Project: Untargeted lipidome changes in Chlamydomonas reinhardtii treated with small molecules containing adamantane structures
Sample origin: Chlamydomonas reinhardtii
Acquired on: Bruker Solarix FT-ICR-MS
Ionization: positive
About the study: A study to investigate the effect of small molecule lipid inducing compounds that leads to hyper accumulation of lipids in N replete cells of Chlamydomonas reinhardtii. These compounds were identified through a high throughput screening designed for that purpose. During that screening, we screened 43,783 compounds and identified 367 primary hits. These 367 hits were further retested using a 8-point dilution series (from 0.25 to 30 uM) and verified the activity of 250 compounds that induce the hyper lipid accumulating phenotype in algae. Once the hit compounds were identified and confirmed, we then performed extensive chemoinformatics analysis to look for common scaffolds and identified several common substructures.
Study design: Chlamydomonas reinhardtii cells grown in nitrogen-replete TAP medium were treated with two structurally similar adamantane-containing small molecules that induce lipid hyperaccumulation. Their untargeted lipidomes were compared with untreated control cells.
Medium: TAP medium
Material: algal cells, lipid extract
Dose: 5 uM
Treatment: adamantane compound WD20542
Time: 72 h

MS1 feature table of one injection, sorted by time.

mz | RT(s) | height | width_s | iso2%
391.401 | 1652 | 3.2e6 | 6 | -
880.592 | 1652 | 2.1e6 | 15 | -
834.614 | 1652 | 1.9e6 | 19 | -
423.371 | 1653 | 1.9e6 | 16 | -
940.709 | 1654 | 8.1e6 | 17 | -
914.789 | 1654 | 5.6e6 | 19 | -
825.731 | 1654 | 2.7e6 | 18 | -
1727.403 | 1654 | 2.4e6 | 16 | -
914.630 | 1654 | 2.8e6 | 17 | -
367.318 | 1655 | 5.9e6 | 15 | -
290.920 | 1655 | 2.4e6 | 15 | -
734.655 | 1655 | 1.9e6 | 15 | -
423.339 | 1656 | 5.3e6 | 18 | -
436.415 | 1656 | 2.8e6 | 13 | -
819.662 | 1656 | 5.0e6 | 12 | -
940.634 | 1656 | 4.8e6 | 19 | -
846.537 | 1656 | 3.2e6 | 17 | -
423.355 | 1656 | 3.0e6 | 17 | -
290.907 | 1656 | 2.9e6 | 19 | -
470.369 | 1656 | 2.6e6 | 19 | -
966.818 | 1656 | 2.4e6 | 23 | 38
1729.414 | 1656 | 2.4e6 | 13 | -
691.643 | 1656 | 2.4e6 | 13 | -
820.720 | 1656 | 2.0e6 | 13 | -
915.632 | 1656 | 1.9e6 | 18 | -
898.603 | 1657 | 8.7e6 | 23 | -
260.914 | 1657 | 8.2e6 | 3 | -
436.378 | 1657 | 6.0e6 | 11 | -
914.702 | 1657 | 5.4e6 | 18 | -
913.684 | 1657 | 2.7e6 | 29 | -
261.239 | 1657 | 2.4e6 | 8 | -
449.368 | 1657 | 2.3e6 | 21 | -
824.729 | 1658 | 8.0e6 | 16 | -
449.350 | 1658 | 4.6e6 | 19 | -
823.707 | 1658 | 4.5e6 | 16 | -
898.540 | 1658 | 2.9e6 | 24 | -
1728.409 | 1658 | 3.1e6 | 14 | -
876.764 | 1658 | 2.7e6 | 12 | -
913.768 | 1658 | 2.6e6 | 31 | -
1166.941 | 1658 | 2.5e6 | 29 | -
901.777 | 1658 | 2.3e6 | 9 | -
290.914 | 1658 | 2.2e6 | 17 | -
928.536 | 1658 | 2.1e6 | 9 | -
1140.929 | 1658 | 2.0e6 | 26 | -
436.327 | 1658 | 1.9e6 | 19 | -
940.768 | 1659 | 7.7e6 | 15 | 37
872.470 | 1659 | 3.8e6 | 49 | -
916.801 | 1659 | 1.9e6 | 16 | -
260.915 | 1660 | 7.0e6 | 3 | -
1611.357 | 1660 | 5.8e6 | 15 | -
722.575 | 1660 | 4.2e6 | 31 | -
1663.380 | 1660 | 3.8e6 | 19 | -
391.306 | 1660 | 2.8e6 | 11 | -
748.523 | 1660 | 2.2e6 | 12 | -
1664.260 | 1660 | 2.0e6 | 9 | -
436.404 | 1660 | 1.9e6 | 17 | -
784.545 | 1660 | 2.4e6 | 7 | -
391.386 | 1661 | 6.0e6 | 7 | -
1636.854 | 1661 | 4.3e6 | 13 | 84
260.887 | 1661 | 2.0e6 | 8 | -
195.674 | 1661 | 6.1e6 | 5 | -
785.648 | 1661 | 4.4e6 | 13 | -
1664.387 | 1661 | 3.8e6 | 16 | -
826.758 | 1661 | 2.0e6 | 19 | -
260.932 | 1661 | 1.9e6 | 11 | -
391.859 | 1662 | 7.2e6 | 7 | -
1639.266 | 1662 | 5.0e6 | 6 | -
785.689 | 1663 | 8.3e6 | 11 | -
261.229 | 1663 | 4.7e6 | 10 | -
195.924 | 1663 | 3.9e6 | 10 | -
852.629 | 1663 | 3.5e6 | 17 | -
773.651 | 1663 | 2.5e6 | 11 | -
261.223 | 1663 | 2.2e6 | 9 | -
823.656 | 1663 | 7.9e6 | 15 | -
425.371 | 1663 | 5.4e6 | 15 | -
824.619 | 1663 | 4.3e6 | 21 | -
261.240 | 1663 | 4.2e6 | 9 | -
1553.285 | 1663 | 3.9e6 | 13 | -
261.234 | 1663 | 3.8e6 | 7 | -
823.598 | 1663 | 3.8e6 | 17 | -
195.928 | 1663 | 3.2e6 | 9 | -
392.346 | 1663 | 2.9e6 | 11 | -
411.838 | 1663 | 2.1e6 | 14 | -
852.767 | 1664 | 7.9e6 | 16 | -
850.566 | 1664 | 6.7e6 | 15 | 21
1589.368 | 1664 | 5.9e6 | 13 | 41
785.713 | 1664 | 5.6e6 | 15 | -
773.686 | 1664 | 4.7e6 | 12 | -
1927.911 | 1664 | 4.1e6 | 23 | -
773.578 | 1664 | 2.9e6 | 10 | -
773.805 | 1664 | 2.9e6 | 11 | -
787.594 | 1664 | 2.5e6 | 12 | -
412.349 | 1664 | 2.3e6 | 18 | -
1547.675 | 1664 | 1.9e6 | 12 | -
391.315 | 1665 | 7.4e6 | 9 | -
260.888 | 1665 | 4.9e6 | 8 | -
1588.357 | 1665 | 3.5e6 | 15 | -
787.656 | 1665 | 3.3e6 | 14 | -
1923.769 | 1665 | 2.9e6 | 17 | -
774.152 | 1665 | 2.6e6 | 10 | -
